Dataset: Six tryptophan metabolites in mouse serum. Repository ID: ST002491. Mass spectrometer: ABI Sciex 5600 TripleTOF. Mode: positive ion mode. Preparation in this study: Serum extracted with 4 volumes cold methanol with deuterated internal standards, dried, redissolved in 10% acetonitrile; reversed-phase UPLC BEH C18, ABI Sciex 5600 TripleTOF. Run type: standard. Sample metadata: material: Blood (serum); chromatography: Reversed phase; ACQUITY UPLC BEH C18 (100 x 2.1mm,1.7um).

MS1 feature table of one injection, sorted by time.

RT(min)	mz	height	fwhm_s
16.32	423.766	1.6e3	13
16.36	812.669	7.6e3	96
16.36	806.070	1.6e3	16
16.36	434.766	1.4e3	44
16.36	776.597	1.4e3	13
16.40	778.572	4.9e3	60
16.40	795.576	3.6e3	18
16.40	822.619	2.9e3	28
16.40	815.620	2.8e3	36
16.40	826.551	2.4e3	18
16.40	811.094	2.4e3	16
16.40	752.552	2.0e3	93
16.40	400.272	1.9e3	49
16.40	896.042	1.7e3	54
16.40	766.541	1.4e3	18
16.40	864.518	1.3e3	18
16.40	772.577	1.2e3	44
16.45	769.561	3.6e3	26
16.45	756.544	3.6e3	21
16.45	817.580	2.0e3	34
16.45	406.337	1.9e3	36
16.45	805.583	1.9e3	41
16.45	341.177	1.6e3	10
16.45	399.302	1.4e3	18
16.45	421.264	1.2e3	21
16.49	848.612	2.5e3	28
16.49	799.100	1.2e3	16
16.53	808.024	2.0e3	16
16.53	826.597	1.4e3	21
16.53	742.435	1.3e3	23
16.53	420.759	1.1e3	47
16.58	800.607	2.7e3	54
16.58	788.548	2.7e3	23
16.58	796.077	2.4e3	10
16.58	799.597	2.3e3	13
16.58	443.339	1.4e3	10
16.58	780.572	1.4e3	36
16.58	718.573	1.4e3	16
16.58	862.628	1.4e3	26
16.58	745.545	1.3e3	28
